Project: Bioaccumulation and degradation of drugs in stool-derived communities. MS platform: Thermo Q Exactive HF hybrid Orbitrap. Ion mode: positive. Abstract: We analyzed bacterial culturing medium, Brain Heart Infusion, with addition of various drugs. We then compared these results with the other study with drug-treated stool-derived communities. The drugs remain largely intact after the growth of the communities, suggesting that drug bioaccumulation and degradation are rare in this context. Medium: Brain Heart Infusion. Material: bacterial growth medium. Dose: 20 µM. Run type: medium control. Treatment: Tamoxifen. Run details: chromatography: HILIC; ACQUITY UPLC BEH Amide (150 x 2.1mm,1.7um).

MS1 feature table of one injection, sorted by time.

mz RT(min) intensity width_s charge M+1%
219.973 0.56 6.0e7 3 1 5
178.946 0.56 1.9e7 3 - -
63.998 0.56 6.5e6 1 - -
128.514 0.56 5.0e6 1 - -
147.007 0.56 4.8e6 2 - -
126.494 0.56 4.7e6 2 - -
79.022 0.57 4.4e9 1 1 3
252.123 0.57 5.4e6 3 - -
135.499 0.57 5.0e6 3 - -
110.060 0.58 3.2e7 9 - -
178.090 0.58 6.4e6 3 - -
256.960 0.59 7.2e7 6 1 5
144.988 0.59 2.4e7 5 - -
120.048 0.60 1.1e7 9 - -
101.003 0.60 5.0e6 4 - -
79.022 0.60 5.6e9 3 1 2
80.021 0.60 4.8e7 7 - -
157.035 0.61 7.9e8 5 1 4
63.998 0.61 3.2e7 6 - -
258.955 0.61 6.2e6 5 - -
79.022 0.61 5.1e9 4 1 3
80.021 0.61 5.0e7 2 - -
158.035 0.62 1.2e7 5 - -
61.011 0.63 2.1e7 7 - -
79.025 0.64 4.2e7 3 - -
79.035 0.64 1.7e7 3 - -
123.055 0.65 8.8e7 4 1 7
183.113 0.65 5.8e6 8 - -
79.028 0.65 5.6e6 3 - -
79.035 0.65 3.2e7 3 - -
79.008 0.65 7.2e6 3 - -
81.017 0.67 2.1e8 3 - -
273.950 0.67 5.0e6 4 - -
79.022 0.68 2.6e9 2 - -
261.123 0.68 2.2e7 4 1 14
199.108 0.69 1.0e7 4 1 8
126.055 0.69 9.1e6 4 - -
218.139 0.69 6.4e6 5 1 13
167.082 0.69 5.1e6 3 - -
169.097 0.70 6.6e6 6 1 13
155.082 0.72 7.8e6 4 1 6
372.232 0.72 3.2e8 4 1 29
86.060 0.72 3.1e7 2 1 4
80.025 0.72 2.9e7 2 1 12
146.081 0.72 2.2e7 3 1 7
79.022 0.73 1.2e9 4 1 1
86.060 0.74 2.1e7 1 1 5
193.170 0.75 8.3e6 5 - -
370.217 0.77 3.7e7 6 1 30
98.060 0.77 6.6e6 4 1 6
182.129 0.78 5.6e6 8 1 12
110.020 0.78 5.6e6 12 - -
179.154 0.79 1.3e7 6 1 12
314.207 0.79 1.1e7 5 1 17
182.985 0.80 3.0e7 15 1 5
141.959 0.80 9.3e6 15 1 3
358.217 0.80 7.2e6 3 1 30
140.071 0.81 9.9e6 7 1 8
102.128 0.81 9.9e6 9 - -
213.139 0.81 8.3e6 6 1 16
185.097 0.81 5.6e6 3 1 11
165.139 0.81 2.4e7 6 1 10
191.154 0.81 8.6e6 5 1 12
81.017 0.83 1.1e7 7 - -
293.113 0.83 6.5e6 4 - -
79.022 0.85 1.9e8 4 - -
199.123 0.85 9.9e6 6 1 12
185.092 0.85 6.8e6 5 1 9
124.087 0.85 6.4e6 11 - -
250.116 0.85 6.3e6 5 1 10
157.097 0.85 5.5e6 5 1 9
298.097 0.88 8.2e7 6 1 11
228.134 0.89 6.3e7 6 1 11
211.108 0.89 1.2e7 6 1 11
151.123 0.89 3.5e7 6 1 9
213.123 0.90 6.5e6 10 1 10
124.087 0.91 7.1e6 5 - -
185.107 0.92 1.0e7 6 1 14
243.134 0.92 1.1e7 5 1 11
262.119 0.92 6.1e6 6 1 21
61.040 0.92 5.6e6 5 - -
79.022 0.93 1.2e8 3 - -
186.076 0.94 6.4e6 7 1 9
183.092 0.96 6.4e6 4 - -
79.022 0.96 7.5e7 2 - -
220.118 0.96 6.0e7 4 1 10
242.100 0.96 6.4e6 4 1 11
242.150 1.00 7.1e7 9 1 8
225.123 1.00 1.3e7 10 1 12
199.108 1.00 3.8e7 7 1 9
264.132 1.00 1.3e7 9 1 12
255.006 1.00 5.2e6 6 - -
132.102 1.02 2.1e7 10 1 6
175.108 1.02 1.2e7 5 1 9
86.097 1.02 5.8e6 4 - -
411.260 1.02 2.2e7 9 1 23
185.092 1.03 1.3e7 6 1 9
276.134 1.03 7.3e6 8 1 17
330.202 1.04 1.3e7 11 1 17
427.255 1.04 9.3e6 9 1 22
124.039 1.04 3.9e7 5 1 6
124.087 1.04 8.4e6 4 - -
214.119 1.05 1.3e7 7 1 9
102.128 1.06 1.0e7 15 - -
215.139 1.06 5.4e6 9 - -
246.091 1.07 5.0e6 7 - -
227.103 1.08 3.9e7 4 1 10
140.082 1.08 8.9e6 7 1 6
124.087 1.08 8.3e6 2 - -
150.077 1.09 6.9e6 7 1 6
88.112 1.09 5.6e6 18 - -
209.092 1.11 8.2e6 9 1 10
229.118 1.12 4.7e6 7 1 11
178.134 1.13 1.0e7 6 1 10
195.149 1.13 5.9e6 9 1 12
170.081 1.13 2.3e7 7 1 9
132.102 1.13 1.1e7 4 - -
212.103 1.15 6.3e7 6 1 10
79.022 1.15 5.8e7 7 - -
171.076 1.15 6.1e6 4 1 8
195.076 1.15 2.3e7 6 1 9
226.119 1.15 1.7e7 8 1 13
184.108 1.18 1.1e7 8 1 7
124.087 1.18 8.6e6 6 - -
245.095 1.19 6.4e7 8 1 10
137.107 1.19 4.0e7 8 1 9
149.107 1.19 8.8e6 7 - -
181.097 1.19 7.7e6 8 1 11
88.112 1.23 6.2e6 5 1 7
259.108 1.25 4.8e6 9 - -
276.134 1.25 4.3e7 8 1 14
124.087 1.25 1.0e7 5 - -
228.134 1.25 8.8e6 8 - -
132.102 1.26 9.6e6 9 - -
86.060 1.27 1.0e7 5 1 5
147.076 1.27 1.0e7 2 1 6
206.102 1.28 1.6e7 7 1 8
79.022 1.32 4.1e7 4 - -
183.113 1.33 6.9e6 14 - -
123.092 1.36 2.8e7 8 1 7
167.118 1.36 5.2e6 9 1 10
135.092 1.38 8.3e6 7 - -
227.103 1.40 2.8e7 5 1 11
158.081 1.40 2.2e7 4 - -
427.255 1.40 6.6e6 9 1 21
234.085 1.40 5.7e6 7 1 10
79.022 1.41 3.7e7 5 - -
196.170 1.42 1.9e7 118 1 14
132.102 1.42 9.0e6 4 - -
198.185 1.42 7.9e6 100 - -
88.112 1.42 6.8e6 2 - -
79.022 1.42 3.2e7 2 - -
158.081 1.44 3.4e7 4 1 8
212.103 1.45 7.1e7 8 1 10
124.087 1.45 1.1e7 4 - -
88.112 1.45 9.1e6 2 - -
195.076 1.45 5.2e6 8 1 11
158.081 1.48 2.1e7 3 - -
79.022 1.49 3.2e7 5 - -
88.112 1.52 1.1e7 4 - -
132.102 1.52 7.9e6 2 - -
184.064 1.54 3.3e7 7 1 5
163.133 1.54 8.3e6 103 - -
105.070 1.54 6.5e6 2 - -
245.096 1.56 3.4e7 8 - -
88.112 1.56 1.4e7 5 1 6
124.087 1.56 1.3e7 4 1 6
132.102 1.56 8.6e6 2 - -
79.022 1.57 3.2e7 2 - -
226.119 1.57 1.4e7 7 1 10
109.076 1.59 2.0e7 8 1 7
132.102 1.59 9.1e6 4 - -
328.187 1.62 1.1e7 5 1 17
153.102 1.62 7.0e6 7 - -
137.059 1.62 6.7e6 5 1 7
137.065 1.63 2.1e7 3 1 2
378.188 1.63 1.1e7 4 1 18
485.261 1.63 8.8e6 4 1 25
136.062 1.64 3.8e8 5 1 5
243.134 1.64 6.1e7 5 1 11
105.070 1.65 2.7e7 7 1 9
122.097 1.65 2.5e7 6 1 9
194.165 1.65 7.1e6 5 1 13
219.080 1.67 1.5e7 5 1 9
272.100 1.68 1.2e7 2 1 11
137.046 1.69 2.1e8 4 1 6
60.045 1.69 5.2e6 4 - -
206.102 1.71 1.4e7 6 1 9
268.104 1.71 5.0e8 5 1 11
404.143 1.71 3.8e7 2 1 15
164.082 1.71 3.4e7 4 1 8
200.103 1.71 1.1e7 4 1 11
183.076 1.71 6.2e6 4 - -
269.101 1.71 4.8e6 5 - -
250.105 1.72 9.7e6 2 1 12
67.025 1.72 5.8e6 4 - -
60.045 1.73 5.9e6 11 1 6
223.144 1.73 4.8e6 4 1 11
95.061 1.74 1.6e7 2 - -
227.125 1.75 3.2e8 3 1 8
115.063 1.75 1.4e7 4 1 6
172.119 1.75 6.4e6 4 1 11
83.061 1.75 4.9e6 5 - -
381.163 1.75 4.9e6 4 - -
114.066 1.76 1.5e9 4 1 0
115.070 1.76 6.7e7 4 1 1
214.090 1.76 3.9e7 74 - -
102.128 1.76 1.6e7 19 - -
129.102 1.76 1.4e7 4 1 6
117.085 1.76 8.8e6 3 - -
99.092 1.76 6.9e6 4 - -
228.122 1.76 6.5e6 3 - -
84.081 1.77 1.0e7 7 1 7
86.097 1.78 1.1e7 4 1 7
110.020 1.78 5.2e6 16 - -
104.087 1.79 1.0e7 2 - -
104.125 1.79 5.7e6 2 1 13
167.093 1.81 9.3e6 5 1 7
104.107 1.82 2.5e9 3 1 0
105.111 1.82 1.4e8 4 1 2
113.164 1.82 1.6e7 4 1 8
79.022 1.84 1.6e7 4 - -
409.244 1.86 5.6e6 4 1 22
79.022 1.86 2.0e7 2 - -
156.077 1.86 5.5e6 3 - -
88.112 1.87 9.5e6 14 - -
140.082 1.87 8.3e6 3 1 8
194.165 1.88 2.0e7 3 1 12
124.087 1.88 1.4e7 12 - -
211.119 1.88 7.2e6 3 1 10
153.102 1.88 5.0e6 7 1 8
79.022 1.88 1.9e7 6 - -
602.264 1.88 6.8e6 7 1 33
166.072 1.90 1.6e7 3 1 5
277.118 1.90 1.2e7 3 1 15
88.076 1.90 5.4e6 3 1 4
154.072 1.91 1.4e7 3 1 5
292.129 1.91 1.1e7 3 1 14
358.270 1.91 9.2e6 4 1 18
314.171 1.91 7.6e6 3 1 15
340.187 1.91 5.9e6 6 1 18
156.113 1.91 5.7e6 3 1 8
279.170 1.92 1.6e7 3 1 17
229.118 1.93 7.8e7 4 1 10
85.133 1.93 4.0e7 3 1 2
457.229 1.93 1.4e7 3 1 23
174.112 1.93 8.0e6 3 1 7
124.087 1.94 1.2e7 5 - -
121.065 1.94 9.7e6 3 1 9
316.129 1.95 2.1e7 3 - -
376.223 1.95 1.3e7 7 1 22
74.072 1.95 9.7e6 1 - -
183.113 1.97 1.2e7 3 1 9
209.128 1.97 9.7e6 3 1 11
194.165 1.97 1.4e7 3 1 11
255.170 1.97 1.4e7 3 1 14
126.066 1.97 5.4e6 2 1 6
90.092 1.98 9.5e6 3 1 4
74.072 1.99 3.3e7 2 1 3
344.254 1.99 1.2e7 4 1 18
251.150 2.00 2.6e8 2 1 13
130.098 2.00 2.5e8 2 1 0
112.087 2.00 2.7e7 2 1 6
70.066 2.00 2.7e7 2 1 4
131.101 2.00 1.4e7 2 - -
211.144 2.00 7.6e6 4 1 12
289.155 2.00 7.4e6 2 1 19
127.123 2.00 1.7e7 3 1 7
496.277 2.01 4.2e7 2 1 23
104.107 2.01 8.3e6 3 - -
84.081 2.01 7.4e6 3 1 5
237.123 2.02 4.9e6 2 1 12
308.172 2.02 2.2e7 2 1 15
317.134 2.02 8.9e6 6 1 13
245.186 2.03 1.5e8 2 1 13
112.051 2.03 5.0e7 2 1 4
74.061 2.03 1.7e7 1 1 6
342.239 2.03 1.1e7 7 1 18
180.150 2.03 7.1e6 3 1 10
356.229 2.03 6.6e6 2 1 15
473.276 2.04 2.8e7 3 1 28
74.061 2.04 3.1e7 2 1 3
285.135 2.06 2.3e7 2 1 16
889.482 2.06 1.2e7 5 1 49
265.155 2.06 7.2e6 3 1 16
318.218 2.06 6.3e6 2 1 17
237.135 2.06 7.6e6 2 1 12
269.107 2.08 1.5e7 2 1 11
308.172 2.08 1.3e7 2 1 15
242.113 2.08 6.2e6 2 1 11
279.170 2.09 2.5e7 3 1 16
261.090 2.09 1.4e7 3 1 10
330.239 2.09 8.1e6 3 1 18
318.181 2.09 5.6e6 2 1 19
636.339 2.09 4.8e6 3 1 36
505.302 2.10 1.2e7 3 1 27
427.292 2.11 2.3e7 3 1 22
137.046 2.11 7.3e6 3 1 6
263.142 2.11 6.6e6 3 1 12
661.403 2.11 6.2e6 2 1 41
230.113 2.11 5.3e6 3 - -
235.119 2.12 1.3e9 2 1 12
236.116 2.12 1.7e7 2 - -
469.231 2.12 7.8e6 2 1 24
237.135 2.13 2.1e7 2 1 11
160.133 2.13 1.5e7 4 1 10
270.192 2.14 7.1e7 2 1 13
627.350 2.14 2.5e7 4 1 34
111.044 2.14 2.1e7 2 1 6
60.056 2.15 1.7e7 2 - -
116.082 2.15 1.3e7 2 1 4
328.223 2.15 9.9e6 7 1 18
79.022 2.15 1.3e7 7 - -
146.117 2.16 8.2e6 3 1 8
229.097 2.17 5.0e6 2 1 13
491.286 2.17 3.0e7 3 1 28
439.291 2.17 1.6e7 5 1 27
231.112 2.17 1.2e7 2 1 16
195.113 2.17 4.8e6 5 - -
316.223 2.18 5.4e6 3 1 16
242.186 2.19 4.6e7 3 1 13
362.208 2.19 4.9e6 3 1 22
627.372 2.20 7.3e6 2 1 32
382.220 2.20 6.4e6 2 1 17
152.057 2.20 1.1e8 2 1 5
397.208 2.20 5.6e7 2 1 19
304.177 2.20 3.1e7 2 1 14
558.329 2.20 1.9e7 3 1 31
231.170 2.21 1.1e8 4 1 11
288.149 2.21 1.1e7 2 1 13
132.102 2.21 8.3e6 4 - -
304.166 2.21 5.2e6 2 1 16
530.298 2.22 4.3e7 2 1 29
265.155 2.22 1.3e7 2 1 15
300.155 2.22 9.7e6 3 1 13
212.103 2.23 2.3e7 3 1 10
256.177 2.23 2.2e7 2 1 11
301.130 2.23 1.0e7 2 1 15
192.087 2.25 5.9e7 3 1 7
217.097 2.25 7.5e6 2 1 15
295.165 2.25 4.9e6 3 1 20
393.223 2.26 8.6e6 4 1 18
254.161 2.26 1.1e9 2 1 12
255.158 2.26 1.3e7 2 - -
276.171 2.26 1.3e7 2 1 15
195.113 2.26 1.1e7 2 1 11
79.022 2.26 1.0e7 2 - -
63.541 2.26 8.2e6 2 - -
129.102 2.26 7.4e6 1 - -
279.137 2.26 5.8e6 2 1 12
209.103 2.27 1.3e8 2 1 9
63.540 2.27 8.6e6 1 - -
129.102 2.28 2.8e7 1 1 7
328.223 2.28 2.3e7 3 1 19
385.245 2.28 1.1e8 2 1 19
423.200 2.28 6.4e7 2 1 19
243.053 2.28 3.0e7 1 1 12
366.179 2.28 1.4e7 2 1 21
247.059 2.28 6.9e6 1 - -
461.243 2.28 6.1e6 2 1 21
166.086 2.29 1.6e9 2 1 10
120.081 2.29 4.8e8 2 1 8
205.097 2.29 2.6e8 2 1 13
188.071 2.29 1.1e8 2 1 12
103.054 2.29 3.7e7 2 1 9
461.156 2.29 1.1e7 1 1 18
118.065 2.29 1.1e7 2 1 11
131.049 2.29 9.0e6 2 1 9
149.060 2.29 7.0e6 2 - -
107.049 2.29 6.6e6 2 - -
167.083 2.29 5.4e6 2 - -
144.081 2.29 5.0e6 1 - -
281.009 2.30 1.3e7 2 1 14
293.161 2.30 6.8e6 2 1 14
241.998 2.30 7.3e7 2 1 10
228.171 2.30 1.4e7 2 1 10
292.117 2.30 9.8e6 2 - -
445.033 2.30 6.1e6 2 1 22
122.925 2.31 1.4e7 2 - -
131.118 2.31 5.2e6 2 - -
86.097 2.32 3.3e8 2 1 6
208.014 2.32 5.7e7 2 1 6
377.064 2.32 5.9e6 2 - -
132.102 2.33 2.0e9 2 1 0
133.105 2.33 1.3e8 2 1 2
263.139 2.33 9.6e6 2 1 16
291.975 2.33 7.4e6 2 - -
226.155 2.34 1.0e8 2 1 12
320.172 2.35 1.1e7 2 1 14
229.155 2.36 1.7e8 2 1 12
267.111 2.36 1.2e7 3 1 12
86.097 2.38 3.5e8 2 1 0
195.088 2.38 1.5e7 2 1 7
79.022 2.38 7.3e6 15 - -
212.103 2.38 6.4e6 2 1 11
322.176 2.38 5.0e6 2 - -
302.207 2.38 4.8e6 4 1 19
148.097 2.38 1.6e7 2 - -
322.055 2.38 1.3e7 2 - -
69.070 2.38 1.1e7 3 - -
